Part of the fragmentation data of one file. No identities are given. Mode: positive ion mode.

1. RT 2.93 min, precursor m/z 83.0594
41.0399	41
42.0340	96
55.0537	24
56.0488	45
65.9845	43
83.0600	100

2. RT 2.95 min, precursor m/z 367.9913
84.0456	39
165.9908	31
207.9871	51
213.1198	27
222.9512	43
230.0672	68
237.9989	28
242.0709	71
254.1617	34
264.9868	100

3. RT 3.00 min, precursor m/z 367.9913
110.0701	79
192.9786	73
213.1230	55
220.9939	80
222.9514	77
230.0678	100
237.0261	67
242.0698	71
264.9864	64
322.9937	55

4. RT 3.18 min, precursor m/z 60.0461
43.0188	16
43.0293	29
44.0137	7
44.0499	100
45.0579	33

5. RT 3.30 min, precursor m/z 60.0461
42.0344	34
43.0179	28
43.0373	6
43.9560	6
44.0129	5
44.0501	100
45.0580	47
47.9695	5
57.9865	7

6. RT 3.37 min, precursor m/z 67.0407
41.0268	21
41.0384	100
67.0410	47

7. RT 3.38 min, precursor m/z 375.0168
129.1017	40
147.1104	100
191.0269	40
199.0829	53
215.1751	37
243.9737	43
260.1920	82
285.0216	71
285.2300	39
339.0609	41

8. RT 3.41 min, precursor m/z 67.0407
40.0184	34
41.0259	100
41.0395	86
51.0247	26
65.0391	15
67.0416	68

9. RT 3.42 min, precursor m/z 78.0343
49.9879	23
51.0237	100
52.0287	9
78.0347	12

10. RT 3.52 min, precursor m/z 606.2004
176.0656	45
248.0834	15
313.0761	25
314.0076	8
315.0264	7
337.0593	10
338.0644	12
338.1158	100
359.0348	12
448.1469	7

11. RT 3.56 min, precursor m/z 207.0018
70.0635	100
82.0514	36
85.0235	82
85.0629	53
102.0153	42
108.0131	58
132.0392	57
133.0423	52
147.0994	76
178.0724	43

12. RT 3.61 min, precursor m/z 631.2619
248.0871	10
284.0448	8
294.1549	8
337.0605	13
338.0648	26
338.1193	100
350.0775	8
486.0385	8
507.0073	8
613.0372	7

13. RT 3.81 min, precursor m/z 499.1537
159.0275	100
204.0822	8
221.0945	8
232.1311	9
236.0234	10
291.0701	46
331.0440	8
353.0255	10
422.0075	9
426.0192	9

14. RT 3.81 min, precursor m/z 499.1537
159.0277	100
169.0964	9
185.0934	8
209.0906	9
210.0540	7
252.0030	11
291.0686	96
353.0205	21
382.0217	8
441.0340	7

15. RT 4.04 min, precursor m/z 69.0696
41.0388	35
42.0339	100
54.0341	36

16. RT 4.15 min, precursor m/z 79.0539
51.0215	54
53.0374	10
77.0365	100
79.0522	13

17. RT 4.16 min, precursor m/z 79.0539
51.0215	52
53.0371	9
77.0366	100
79.0521	13

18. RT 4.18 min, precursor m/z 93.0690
51.0129	44
65.0276	7
77.0268	100
91.0416	23

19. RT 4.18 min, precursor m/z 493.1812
120.0670	41
152.0561	12
166.0713	100

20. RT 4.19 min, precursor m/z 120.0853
77.0273	61
91.0420	23
93.0574	9
103.0424	100

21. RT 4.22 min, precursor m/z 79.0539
51.0130	55
53.0286	10
77.0269	100

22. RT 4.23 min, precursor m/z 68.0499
40.0091	32
41.0294	100

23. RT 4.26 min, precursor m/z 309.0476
102.0779	76
130.0839	65
149.9688	75
155.0671	51
156.0850	81
160.0280	60
171.0611	100
181.0906	56
191.0280	61
246.1147	93

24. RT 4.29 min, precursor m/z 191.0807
44.0395	21
91.0428	11
133.9560	21
134.0455	56
146.0439	53
148.0247	22
156.0508	15
162.0401	100
174.0367	25
175.1063	12

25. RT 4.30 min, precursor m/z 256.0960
43.0084	63
91.0404	22
108.0535	29
120.0673	100
125.0565	63
130.0475	25
148.0693	35
153.1140	34
160.0613	29
240.0687	45

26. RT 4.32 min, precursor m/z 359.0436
71.0747	31
72.0694	20
138.0375	25
143.1390	17
146.0034	15
199.9761	23
204.0049	13
269.0318	100
271.0539	19
301.0212	19

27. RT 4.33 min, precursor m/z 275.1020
70.0159	22
70.0525	28
87.0304	33
105.0569	35
111.0860	29
143.0670	21
144.9525	22
159.0114	100
172.0225	35
212.9587	21

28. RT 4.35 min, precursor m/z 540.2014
120.0670	22
166.0712	21
209.9898	8
242.8903	5
295.0443	7
374.9888	12
375.1003	100
376.1050	12
426.2315	10
445.7057	7

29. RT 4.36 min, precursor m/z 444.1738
120.0666	42
166.0702	24
167.0530	15
175.0526	17
188.0545	33
210.0351	36
219.9825	15
279.0789	100
383.1499	16
384.0721	18

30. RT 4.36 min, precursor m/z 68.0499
40.0092	100
41.0295	79
41.2667	11
42.0236	25

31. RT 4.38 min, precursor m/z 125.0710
40.0082	46
43.0080	71
53.0281	54
56.0382	47
67.0178	51
69.0211	45
69.0570	55
70.0347	52
96.9982	88
97.0633	100

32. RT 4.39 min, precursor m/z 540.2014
120.0674	36
121.0709	12
149.0467	10
166.0704	67
167.0722	8
285.0551	13
374.9934	60
375.1007	100
376.0993	15
430.1938	10

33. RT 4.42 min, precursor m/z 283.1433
49.0180	18
55.0417	19
56.0374	18
70.0528	100
86.0464	20
112.0740	40
150.0524	28
162.0751	28
176.1049	28
182.1026	21

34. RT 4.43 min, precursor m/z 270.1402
54.0235	15
70.0536	100
73.0518	15
99.0119	16
122.0094	36
122.0788	11
127.0724	49
139.0352	38
154.0277	29
210.0340	12

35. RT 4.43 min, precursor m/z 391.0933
62.9707	54
84.0692	30
86.0837	68
120.0689	43
140.0524	89
169.9866	39
175.0309	31
206.1341	33
300.0232	100
304.0558	29

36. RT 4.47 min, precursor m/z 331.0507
58.0531	7
67.0426	7
120.0669	100
130.0354	8
149.0441	10
163.0386	8
166.0702	72
181.0473	12
196.9852	8
225.0386	17

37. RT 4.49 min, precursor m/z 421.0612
120.0667	100
166.0715	73
176.0025	12
206.0036	12
210.0391	13
219.0558	8
255.9669	93
256.9727	19
352.1805	8
386.0679	16

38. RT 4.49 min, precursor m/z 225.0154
67.0407	49
70.0173	52
82.0535	50
84.0662	58
110.0696	60
126.0246	45
129.0848	75
134.0465	100
138.0500	76
208.0572	63

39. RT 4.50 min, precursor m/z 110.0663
54.0238	13
56.0023	14
56.0380	20
65.0277	100
66.0239	18
68.9706	22
81.0335	37
83.0477	23
92.0361	16
93.0329	43

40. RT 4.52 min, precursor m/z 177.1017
40.9509	24
56.0381	49
56.9544	41
80.0373	100
85.0277	44
98.0448	46
119.0580	47
120.0685	25
146.0858	30
174.9846	33

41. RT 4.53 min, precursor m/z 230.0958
55.0444	25
57.0217	8
60.0335	13
70.0530	9
98.9751	15
114.0409	9
126.0754	8
146.0464	12
170.0446	18
184.0805	100

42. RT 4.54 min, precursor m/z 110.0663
52.9903	19
55.0073	37
56.0025	24
56.0390	24
65.0275	100
67.0290	16
68.9702	18
83.0475	29
92.0360	15
93.0311	19

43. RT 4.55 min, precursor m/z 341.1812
44.0476	29
57.0611	49
70.0552	100
116.0567	69
127.0735	36
180.0973	41
181.0806	94
208.0913	55
209.0753	25
210.0318	26

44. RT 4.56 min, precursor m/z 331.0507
40.9524	5
71.0725	6
120.0670	100
129.0874	5
149.0464	6
166.0716	37
175.1041	12
226.0405	5
267.0168	5
269.0258	10

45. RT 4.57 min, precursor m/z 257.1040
58.0557	19
72.0696	13
85.0174	45
101.0925	31
110.0107	91
120.0667	100
121.0695	17
125.0555	49
138.9696	16
166.0473	18

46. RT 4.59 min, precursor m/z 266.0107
70.0538	16
84.0688	16
100.9173	17
110.0566	16
120.0666	100
148.9906	31
173.9832	13
175.9978	18
194.0618	17
226.9808	16

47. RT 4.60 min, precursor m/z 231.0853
44.0396	35
56.0386	71
70.0597	36
85.0167	38
100.0981	41
110.0480	55
114.0525	100
152.0537	75
160.0231	41
185.0826	71

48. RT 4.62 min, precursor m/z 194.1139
43.0215	13
58.0554	18
70.0541	26
87.0695	22
93.0435	23
94.0515	16
96.0312	16
112.0973	15
135.0320	100
176.0871	22

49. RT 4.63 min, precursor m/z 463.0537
166.0713	8
188.0516	12
210.0352	100
218.0241	7
243.1237	5
275.9764	63
290.1611	5
297.9855	13
350.0742	6
399.8092	5

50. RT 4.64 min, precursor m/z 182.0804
70.0186	29
91.0430	17
95.0364	37
109.0464	31
119.0362	48
122.9342	66
123.0311	100
136.0582	44
138.0748	17
150.0397	31

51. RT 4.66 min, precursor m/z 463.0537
118.0733	18
166.0712	32
188.0523	17
196.0189	25
210.0342	100
275.9755	63
287.1299	13
379.8816	11
396.6716	19
445.3310	10

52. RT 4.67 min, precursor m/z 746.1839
166.0701	11
188.0526	60
253.9919	19
275.9668	5
310.9157	7
334.0428	6
348.9988	7
350.0711	100
351.0690	11
540.0901	7

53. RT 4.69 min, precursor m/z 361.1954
84.0703	68
86.0854	36
116.0590	47
120.0673	58
159.0770	38
175.1044	100
183.0970	36
201.1109	42
327.1344	42
344.1554	49

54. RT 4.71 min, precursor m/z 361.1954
60.0464	38
70.0548	38
84.0700	28
86.0844	29
120.0674	39
157.0945	25
159.0772	32
170.0770	29
175.1052	100
299.1367	45

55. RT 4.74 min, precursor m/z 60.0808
42.0306	58
43.0143	81
43.0384	21
44.0096	16
44.0458	100
45.0539	84
60.0774	34

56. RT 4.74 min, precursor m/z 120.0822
77.0344	59
91.0497	19
93.0650	8
103.0496	100

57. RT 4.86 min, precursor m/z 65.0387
44.9784	95
65.0392	100

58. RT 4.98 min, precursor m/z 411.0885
118.1240	9
148.9872	10
175.0815	8
212.9518	62
217.9734	9
232.0612	16
236.9660	6
248.0574	9
286.0891	8
312.0193	100

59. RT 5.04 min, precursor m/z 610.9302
110.1031	9
218.9685	100
241.1153	7
339.6855	6
414.9507	17
419.0048	5
431.9489	7
452.0579	5
479.1664	7
524.7491	51

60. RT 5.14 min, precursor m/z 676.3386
192.0294	9
266.1163	10
353.0172	7
458.2690	44
480.2503	50
481.2514	22
496.9727	6
502.2348	21
576.2670	10
676.3359	100

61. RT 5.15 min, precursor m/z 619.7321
262.0767	24
298.1058	16
325.0379	35
404.1712	18
458.6903	34
465.0004	29
514.0595	23
532.7302	100
533.2374	60
588.4518	20

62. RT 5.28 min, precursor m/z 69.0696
40.9879	11
41.0389	26
42.0345	100
43.0422	13

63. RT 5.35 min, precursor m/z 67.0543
40.0195	100
46.9766	12
67.0550	58

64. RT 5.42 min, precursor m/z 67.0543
40.0200	100
41.0398	14

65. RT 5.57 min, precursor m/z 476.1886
97.0655	8
147.0777	15
216.1116	100
217.1104	13
342.0626	8
363.1662	68
364.1714	24
377.1743	8
467.6857	8
476.1920	22

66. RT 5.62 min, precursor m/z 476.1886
133.0610	9
148.0826	14
216.1131	75
217.1094	24
350.1170	9
363.1648	100
364.1670	16
411.1277	10
436.0497	10
476.1835	17

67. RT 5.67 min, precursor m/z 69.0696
40.9872	5
41.0390	36
42.0345	100
54.0358	24

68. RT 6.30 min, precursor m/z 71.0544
41.0384	19
42.0337	35
44.0505	100
54.0341	37
55.9354	95

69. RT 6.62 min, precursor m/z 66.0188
40.0282	100

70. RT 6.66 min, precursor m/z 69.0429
41.0400	45
42.0348	25
69.0458	100

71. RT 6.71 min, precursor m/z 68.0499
40.0041	35
40.0198	17
41.0399	100
42.0345	27
51.9409	36
55.9369	7
64.9679	35
68.0503	17

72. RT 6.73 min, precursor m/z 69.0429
40.4961	31
40.9881	10
41.0267	8
41.0395	60
42.0344	100
54.9372	7
69.0456	76

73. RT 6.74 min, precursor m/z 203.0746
72.9378	13
81.0180	9
83.0354	8
86.0971	21
97.0117	15
99.0296	100
100.0380	9
116.0141	6
130.0852	8
143.8872	8

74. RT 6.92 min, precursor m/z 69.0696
41.0391	73
41.2031	5
42.0341	100
43.0544	7
52.9405	16
54.0335	5

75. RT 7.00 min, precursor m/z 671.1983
188.0679	9
205.0949	39
227.0778	11
263.0201	6
310.2547	7
374.1205	9
466.0873	12
466.5694	8
467.1035	100
540.6968	7

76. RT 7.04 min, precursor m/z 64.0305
62.0151	100

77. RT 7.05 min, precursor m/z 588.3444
188.0677	17
205.0914	9
215.1110	9
249.0573	16
414.9982	8
424.2241	9
442.2265	7
548.3587	8
564.1283	8
588.3428	100

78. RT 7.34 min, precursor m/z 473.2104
129.1017	55
188.0691	43
211.0802	39
269.0241	32
269.1160	49
285.1059	94
286.1140	46
311.1214	44
340.1028	100
357.1252	50

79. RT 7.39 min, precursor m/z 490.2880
84.0807	24
177.0567	32
188.0693	23
213.0866	24
240.1340	22
243.0416	37
244.0440	47
301.0872	43
302.0858	24
490.2819	100

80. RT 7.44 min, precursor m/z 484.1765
127.0729	10
129.1009	41
188.0695	100
189.0712	27
205.0952	87
209.0677	12
254.1516	12
283.0151	9
354.0162	11
429.0681	11

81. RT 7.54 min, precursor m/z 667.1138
188.0672	8
205.0911	7
317.1534	9
329.2403	7
362.9257	7
383.0654	21
446.0789	10
463.0020	8
463.1063	100
555.1202	7

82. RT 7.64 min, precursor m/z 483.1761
129.1023	8
132.9879	6
140.0676	7
173.0480	100
253.0641	8
253.1549	26
303.1103	42
353.1113	79
354.1172	7
367.0526	8

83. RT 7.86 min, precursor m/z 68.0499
41.0393	100
42.0413	12
51.9393	20
68.0483	60

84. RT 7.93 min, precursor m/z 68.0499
41.0390	38
42.0353	100
42.0553	4
65.9634	64
68.0497	90

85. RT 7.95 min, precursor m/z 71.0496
40.9703	35
41.0384	75
42.0350	65
43.0180	80
43.0294	34
43.0417	42
43.0547	100
53.0364	15
53.9399	79
55.9346	97

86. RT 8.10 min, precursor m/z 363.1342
43.0185	17
110.9719	7
147.0810	9
159.0882	7
178.0611	7
189.0424	26
196.9773	6
233.0695	100
234.0843	11
344.9262	7

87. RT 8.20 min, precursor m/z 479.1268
112.1142	8
129.1017	12
175.0340	100
323.1519	8
327.0814	12
334.2018	8
389.2025	10
411.7203	9
436.2314	10
456.7375	8

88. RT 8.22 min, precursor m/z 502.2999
227.0313	16
234.0398	18
245.1548	14
290.1303	15
356.1926	16
372.0750	17
373.0391	15
445.9456	15
469.7005	16
502.2971	100

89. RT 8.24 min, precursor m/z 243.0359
56.9430	24
70.9581	15
86.9531	8
96.9940	5
97.0758	7
112.9680	27
114.9845	100
139.0040	12
153.0589	5
169.0427	4

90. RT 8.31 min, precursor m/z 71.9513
41.0389	7
42.0345	34
44.0504	14
53.0391	9
55.0549	67
56.0503	40
57.0581	100
71.9520	31

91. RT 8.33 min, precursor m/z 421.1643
118.0846	36
139.0706	66
175.0077	57
188.1446	32
189.0971	47
191.0389	43
203.0538	54
231.0321	55
233.0528	100
403.1433	32

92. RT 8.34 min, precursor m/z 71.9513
42.0346	66
44.0503	21
53.0395	17
55.0553	52
55.9346	4
56.0501	70
57.0580	100
71.9527	30

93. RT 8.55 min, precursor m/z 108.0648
51.0248	60
52.0284	26
53.0386	100
55.0424	25
66.0447	37
78.0419	78
80.0370	32
80.0477	63
80.0585	60
108.0682	69

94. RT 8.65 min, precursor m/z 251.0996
83.0869	64
89.0034	65
93.0353	54
93.0467	100
97.0640	55
162.0787	51
173.0709	62
189.8822	66
192.0499	77
205.0403	54

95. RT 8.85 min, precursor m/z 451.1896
61.0109	21
70.0673	35
140.0679	99
207.1040	25
225.1208	37
233.0578	23
267.1690	100
300.0791	36
339.0481	27
409.1183	27

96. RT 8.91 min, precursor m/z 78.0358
49.9881	59
50.0157	23
51.0236	100
52.0287	82
52.0532	6
60.9909	61

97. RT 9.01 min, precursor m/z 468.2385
110.0690	7
114.0902	10
170.0503	7
196.0616	12
242.0679	100
317.0650	7
338.0821	7
355.1537	53
356.0747	8
380.0635	7

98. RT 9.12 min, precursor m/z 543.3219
133.0602	27
206.0938	35
268.1132	46
283.1264	100
373.0939	36
384.9696	28
385.2200	32
431.0145	33
476.0343	35
543.3209	49

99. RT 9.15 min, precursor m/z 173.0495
55.9341	15
77.0404	12
82.9804	56
84.9967	100
96.9942	11
97.0664	13
99.0114	19
110.9533	11
127.1288	12
128.0599	13

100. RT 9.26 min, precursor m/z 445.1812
74.0482	30
110.0697	22
144.0794	22
215.1371	20
227.0193	28
315.0574	25
323.1631	26
354.1590	21
427.1696	25
445.1819	100

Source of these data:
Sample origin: Homo sapiens
Acquired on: 6545 Q-TOF LC/MS
Project: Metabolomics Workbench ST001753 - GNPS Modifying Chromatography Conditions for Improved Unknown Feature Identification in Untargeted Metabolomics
